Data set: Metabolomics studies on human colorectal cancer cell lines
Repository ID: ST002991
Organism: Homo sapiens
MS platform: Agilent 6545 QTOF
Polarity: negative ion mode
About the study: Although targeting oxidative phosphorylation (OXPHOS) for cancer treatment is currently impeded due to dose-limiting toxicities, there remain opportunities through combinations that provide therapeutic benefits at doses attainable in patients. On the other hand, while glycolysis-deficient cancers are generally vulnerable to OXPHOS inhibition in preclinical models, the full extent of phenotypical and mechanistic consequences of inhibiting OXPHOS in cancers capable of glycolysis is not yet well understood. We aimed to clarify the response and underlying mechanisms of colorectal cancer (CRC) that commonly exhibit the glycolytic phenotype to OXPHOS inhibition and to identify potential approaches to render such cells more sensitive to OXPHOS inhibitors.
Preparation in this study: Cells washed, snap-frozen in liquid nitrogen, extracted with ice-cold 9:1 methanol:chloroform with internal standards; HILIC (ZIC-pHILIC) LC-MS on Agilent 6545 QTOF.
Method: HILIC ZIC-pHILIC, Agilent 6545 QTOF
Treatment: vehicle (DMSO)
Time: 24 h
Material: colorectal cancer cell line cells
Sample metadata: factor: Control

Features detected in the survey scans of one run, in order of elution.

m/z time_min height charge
195.810 15.68 5.6e3 -
199.805 15.68 3.5e3 -
136.863 15.68 3.5e3 -
526.065 15.68 3.4e3 -
195.828 15.68 3.0e3 -
309.122 15.68 2.6e3 -
208.026 15.68 2.5e3 -
205.035 15.68 2.3e3 -
325.183 15.69 6.4e3 -
92.940 15.69 3.7e3 -
255.821 15.69 3.3e3 -
297.152 15.69 3.0e3 -
169.834 15.69 2.9e3 -
450.053 15.69 2.8e3 -
307.065 15.69 2.7e3 -
259.930 15.69 2.4e3 -
260.979 15.69 2.3e3 -
97.030 15.69 2.3e3 -
134.865 15.70 9.2e3 -
197.808 15.70 7.0e3 -
288.974 15.70 6.3e3 -
134.880 15.70 4.6e3 -
160.842 15.70 2.8e3 -
150.889 15.70 2.1e3 -
170.997 15.71 8.4e3 -
159.045 15.71 6.5e3 -
342.024 15.71 5.0e3 -
339.199 15.71 3.9e3 -
329.117 15.71 2.4e3 -
430.972 15.71 2.4e3 -
391.092 15.71 2.3e3 -
390.042 15.71 2.2e3 -
314.904 15.71 2.2e3 -
339.219 15.71 2.2e3 -
134.047 15.72 5.9e3 -
171.012 15.72 4.6e3 -
311.187 15.72 4.3e3 -
253.018 15.72 4.2e3 -
252.883 15.72 3.1e3 -
434.123 15.72 3.0e3 -
344.999 15.72 2.7e3 -
344.064 15.72 2.7e3 -
655.158 15.72 2.4e3 -
118.914 15.72 2.2e3 -
132.867 15.73 7.8e3 -
115.040 15.73 6.3e3 -
254.881 15.73 3.5e3 -
252.997 15.73 3.5e3 -
115.053 15.73 3.5e3 -
737.080 15.73 2.8e3 -
254.901 15.73 2.1e3 -
425.033 15.74 5.0e3 -
257.938 15.74 4.9e3 -
325.204 15.74 3.2e3 -
425.059 15.74 2.6e3 -
332.857 15.74 2.3e3 -
773.055 15.74 2.2e3 -
520.019 15.75 1.1e4 1
197.824 15.75 3.2e3 -
265.148 15.75 2.3e3 -
338.970 15.75 2.2e3 -
499.147 15.75 2.1e3 -
715.098 15.77 7.5e3 1
434.098 15.77 4.7e3 -
372.051 15.77 4.4e3 -
526.040 15.77 3.8e3 1
134.062 15.77 3.0e3 -
71.051 15.77 2.4e3 -
693.116 15.78 1.1e4 1
502.033 15.78 5.9e3 -
348.081 15.78 4.6e3 -
318.075 15.78 3.4e3 -
528.004 15.78 2.9e3 -
444.995 15.78 2.9e3 -
426.025 15.78 2.8e3 -
461.973 15.78 2.2e3 -
80.928 15.79 1.1e4 -
252.034 15.79 9.9e3 1
450.028 15.79 5.4e3 -
344.040 15.79 4.6e3 -
78.930 15.80 8.6e3 -
154.037 15.80 4.2e3 -
425.994 15.80 3.2e3 -
597.997 15.80 3.1e3 -
111.001 15.80 2.7e3 -
521.018 15.80 2.4e3 -
404.013 15.81 7.7e3 -
406.019 15.81 5.9e3 -
78.969 15.81 5.1e3 -
269.015 15.81 4.3e3 -
211.000 15.81 3.4e3 -
189.076 15.81 2.5e3 -
139.015 15.81 2.2e3 -
483.732 15.81 2.2e3 -
290.086 15.82 3.0e3 -
342.046 15.82 2.9e3 -
579.986 15.82 2.1e3 -
368.040 15.83 1.0e4 -
534.153 15.83 2.4e3 -
268.011 15.83 2.2e3 -
330.860 15.83 2.2e3 -
416.110 15.84 2.3e3 -
134.878 15.86 4.0e3 -
390.018 15.86 3.8e3 -
348.889 15.87 9.2e3 -
189.038 15.87 3.0e3 -
326.036 15.87 2.7e3 -
267.036 15.87 2.5e3 -
267.019 15.88 4.1e3 -
348.082 15.88 2.8e3 -
201.040 15.88 2.4e3 -
291.084 15.89 9.6e3 -
213.088 15.89 3.4e3 -
288.995 15.89 3.1e3 -
526.037 15.89 2.9e3 -
363.021 15.89 2.2e3 -
191.017 15.90 2.7e3 -
277.049 15.90 2.2e3 -
383.175 15.91 9.2e3 -
120.053 15.91 4.7e3 -
383.197 15.91 4.3e3 -
350.866 15.92 4.6e3 -
382.178 15.92 3.1e3 -
373.084 15.92 2.7e3 -
1009.159 15.92 2.7e3 1
1031.141 15.92 2.5e3 -
594.960 15.92 2.4e3 -
377.154 15.92 2.3e3 -
190.031 15.93 6.0e3 -
698.075 15.93 3.6e3 1
202.036 15.93 2.1e3 -
217.066 15.95 8.2e3 -
290.068 15.95 5.4e3 -
168.059 15.95 4.0e3 -
214.931 15.95 2.2e3 -
273.054 15.95 2.2e3 -
361.088 15.96 2.9e3 -
168.043 15.97 7.2e3 -
211.931 15.97 5.0e3 -
123.902 15.97 3.7e3 -
202.017 15.97 3.5e3 -
125.900 15.97 2.5e3 -
285.046 15.97 2.5e3 -
222.065 15.98 6.2e3 -
234.923 15.98 5.9e3 1
268.901 15.98 4.6e3 -
720.057 15.98 2.7e3 -
576.028 15.98 2.3e3 -
326.051 15.98 2.2e3 -
268.920 15.98 2.2e3 -
220.028 15.99 1.1e4 1
220.045 15.99 6.0e3 -
231.004 15.99 2.9e3 -
344.999 15.99 2.5e3 -
336.916 15.99 2.3e3 -
219.045 16.00 5.8e3 -
219.064 16.00 3.5e3 -
222.083 16.00 3.4e3 -
287.930 16.00 3.3e3 -
494.995 16.00 2.7e3 -
224.066 16.00 2.4e3 -
288.927 16.01 9.4e3 1
364.888 16.01 4.0e3 -
394.997 16.01 3.4e3 -
282.063 16.01 3.4e3 -
287.911 16.03 6.4e3 -
211.933 16.03 4.1e3 -
142.051 16.03 2.4e3 -
541.055 16.04 6.3e3 -
233.924 16.05 7.9e3 -
684.081 16.05 6.8e3 1
289.908 16.05 3.0e3 -
170.062 16.05 2.6e3 -
307.133 16.05 2.1e3 -
724.072 16.06 4.8e3 -
344.978 16.06 4.6e3 -
307.112 16.06 4.5e3 -
417.095 16.07 1.1e4 -
663.103 16.08 9.9e3 1
562.059 16.08 3.1e3 -
746.054 16.08 2.6e3 1
186.088 16.08 2.4e3 -
562.034 16.09 5.6e3 1
214.914 16.09 3.4e3 -
234.924 16.10 6.3e3 -
157.051 16.10 2.9e3 -
292.069 16.10 2.7e3 -
233.942 16.13 4.2e3 -
196.903 16.13 2.8e3 -
86.024 16.13 2.6e3 -
138.940 16.13 2.2e3 -
218.070 16.14 8.1e3 -
310.901 16.14 6.2e3 -
165.056 16.14 5.0e3 -
235.952 16.16 4.0e3 -
411.088 16.16 2.6e3 1
919.200 16.16 2.2e3 1
292.890 16.17 9.6e3 -
181.071 16.17 7.0e3 -
292.911 16.17 5.1e3 -
181.044 16.17 4.6e3 -
157.036 16.17 4.5e3 -
125.001 16.17 3.9e3 -
125.015 16.17 2.5e3 -
228.931 16.17 2.4e3 -
136.951 16.18 9.5e3 -
181.028 16.18 9.1e3 -
181.088 16.18 3.7e3 -
417.095 16.19 1.0e4 -
313.930 16.19 9.0e3 -
147.029 16.19 4.4e3 -
115.921 16.19 3.4e3 -
281.002 16.19 3.3e3 -
293.890 16.19 2.8e3 -
294.899 16.19 2.5e3 -
174.957 16.21 9.9e3 -
78.959 16.21 6.8e3 -
192.988 16.21 6.6e3 -
195.067 16.21 6.2e3 -
156.946 16.21 5.4e3 -
188.939 16.21 3.2e3 -
310.922 16.21 2.9e3 -
155.947 16.22 7.9e3 -
155.962 16.22 3.6e3 -
193.004 16.22 3.2e3 -
241.071 16.22 3.2e3 -
156.960 16.22 3.1e3 -
166.069 16.22 2.4e3 -
152.996 16.22 2.4e3 -
214.969 16.22 2.1e3 -
313.951 16.23 4.7e3 -
132.923 16.23 3.4e3 -
326.029 16.23 2.6e3 -
122.968 16.24 4.2e3 -
306.171 16.24 2.8e3 -
115.934 16.24 2.2e3 -
95.992 16.25 5.3e3 -
494.992 16.25 2.2e3 -
352.097 16.26 6.7e3 -
60.010 16.26 3.8e3 -
282.089 16.26 3.7e3 -
202.033 16.26 2.2e3 -
360.067 16.27 3.4e3 -
471.104 16.27 2.7e3 -
197.022 16.28 6.6e3 -
369.991 16.28 5.2e3 1
256.114 16.28 3.7e3 -
140.032 16.28 3.4e3 -
370.014 16.28 2.5e3 -
254.988 16.28 2.4e3 -
256.094 16.30 6.7e3 -
197.039 16.30 3.2e3 -
226.048 16.30 3.0e3 -
319.098 16.31 5.2e3 1
238.127 16.31 3.4e3 -
71.014 16.32 7.9e3 -
233.039 16.32 2.6e3 -
340.076 16.32 2.6e3 -
257.096 16.32 2.3e3 -
259.090 16.33 1.1e4 -
173.061 16.33 4.7e3 -
71.025 16.33 4.0e3 -
131.060 16.33 3.3e3 -
196.028 16.33 3.3e3 -
351.982 16.33 3.0e3 -
267.159 16.33 2.6e3 -
239.021 16.33 2.3e3 -
157.049 16.33 2.2e3 -
89.037 16.34 7.1e3 -
259.110 16.34 5.8e3 -
122.047 16.34 2.9e3 -
311.110 16.34 2.4e3 -
179.072 16.35 8.8e3 -
175.060 16.35 2.4e3 -
359.118 16.35 2.3e3 -
196.049 16.35 2.3e3 -
167.023 16.35 2.1e3 -
113.024 16.36 8.2e3 -
120.054 16.36 7.6e3 -
242.073 16.36 7.0e3 -
189.033 16.36 3.2e3 -
101.037 16.36 3.0e3 -
173.045 16.37 9.4e3 -
131.046 16.37 6.7e3 -
339.923 16.37 6.6e3 -
218.084 16.37 5.5e3 -
113.037 16.37 4.9e3 -
458.201 16.37 3.8e3 -
77.051 16.37 2.6e3 -
607.140 16.37 2.3e3 -
430.154 16.37 2.2e3 -
233.020 16.39 6.1e3 -
585.159 16.39 3.4e3 -
300.138 16.39 2.8e3 -
374.092 16.39 2.3e3 -
561.875 16.39 2.3e3 -
458.177 16.40 8.4e3 1
101.025 16.40 6.2e3 -
417.186 16.40 4.1e3 -
130.051 16.40 3.8e3 -
417.210 16.40 2.5e3 -
257.098 16.40 2.1e3 -
231.097 16.41 1.1e4 -
77.040 16.41 4.5e3 -
563.177 16.41 3.2e3 -
257.077 16.41 2.9e3 -
190.060 16.41 2.2e3 -
353.100 16.41 2.2e3 -
320.027 16.41 2.1e3 -
135.985 16.41 2.1e3 -
259.056 16.42 3.4e3 -
236.077 16.42 2.1e3 -
350.039 16.43 1.1e4 1
350.060 16.43 5.6e3 -
372.021 16.43 4.2e3 -
144.046 16.43 4.0e3 -
394.997 16.43 3.2e3 -
360.009 16.43 3.1e3 -
233.038 16.43 3.0e3 -
444.995 16.43 2.8e3 -
472.156 16.43 2.7e3 -
362.008 16.43 2.3e3 -
361.027 16.44 6.0e3 -
329.086 16.44 4.8e3 -
701.084 16.44 3.4e3 -
1030.147 16.44 3.0e3 -
116.035 16.44 2.4e3 -
161.060 16.45 6.8e3 -
302.098 16.45 5.0e3 1
680.107 16.45 3.4e3 -
208.028 16.45 3.3e3 -
314.063 16.45 3.0e3 -
170.061 16.45 2.7e3 -
695.076 16.45 2.6e3 -
300.000 16.45 2.4e3 -
60.019 16.45 2.3e3 -
282.058 16.45 2.2e3 -
372.042 16.45 2.1e3 -
361.006 16.46 1.1e4 -
283.048 16.46 6.2e3 -
122.033 16.46 5.6e3 -
170.046 16.46 4.7e3 -
302.119 16.46 3.0e3 -
463.091 16.46 2.4e3 -
208.045 16.46 2.2e3 -
282.034 16.48 3.3e3 -
326.035 16.48 3.1e3 -
481.109 16.48 2.6e3 -
673.095 16.48 2.5e3 -
469.096 16.48 2.5e3 -
95.952 16.48 2.4e3 -
435.082 16.49 9.1e3 1
1008.166 16.49 3.9e3 1
342.024 16.49 3.2e3 -
330.058 16.49 3.1e3 -
366.040 16.49 3.0e3 -
99.068 16.49 2.4e3 -
252.014 16.50 3.7e3 -
344.036 16.50 3.6e3 -
987.188 16.50 2.8e3 -
252.033 16.50 2.1e3 -
488.050 16.50 2.1e3 -
155.082 16.52 5.9e3 -
153.067 16.52 4.8e3 -
258.940 16.52 3.2e3 -
262.106 16.52 2.9e3 -
309.039 16.52 2.4e3 -
153.082 16.52 2.3e3 -
302.044 16.53 2.7e3 -
189.034 16.53 2.5e3 -
810.171 16.53 2.2e3 -
144.066 16.54 6.3e3 -
986.185 16.54 6.3e3 -
199.072 16.54 3.3e3 -
289.068 16.54 3.0e3 -
144.081 16.54 2.8e3 -
152.535 16.54 2.4e3 -
184.125 16.54 2.2e3 -
99.057 16.55 7.2e3 -
321.107 16.55 5.8e3 -
185.057 16.55 3.8e3 -
651.112 16.55 3.4e3 -
198.105 16.55 3.0e3 -
326.032 16.55 2.6e3 -
141.082 16.55 2.5e3 -
942.221 16.57 5.8e3 1
488.026 16.57 3.7e3 -
171.077 16.57 3.4e3 -
418.097 16.57 2.8e3 -
127.066 16.57 2.7e3 -
185.074 16.57 2.2e3 -
988.181 16.57 2.1e3 -
615.159 16.58 1.1e4 1
964.203 16.58 8.4e3 1
611.140 16.58 3.1e3 1
274.093 16.58 2.8e3 -
313.034 16.58 2.2e3 -
160.007 16.59 1.0e4 -
254.097 16.59 7.6e3 -
86.025 16.59 3.7e3 -
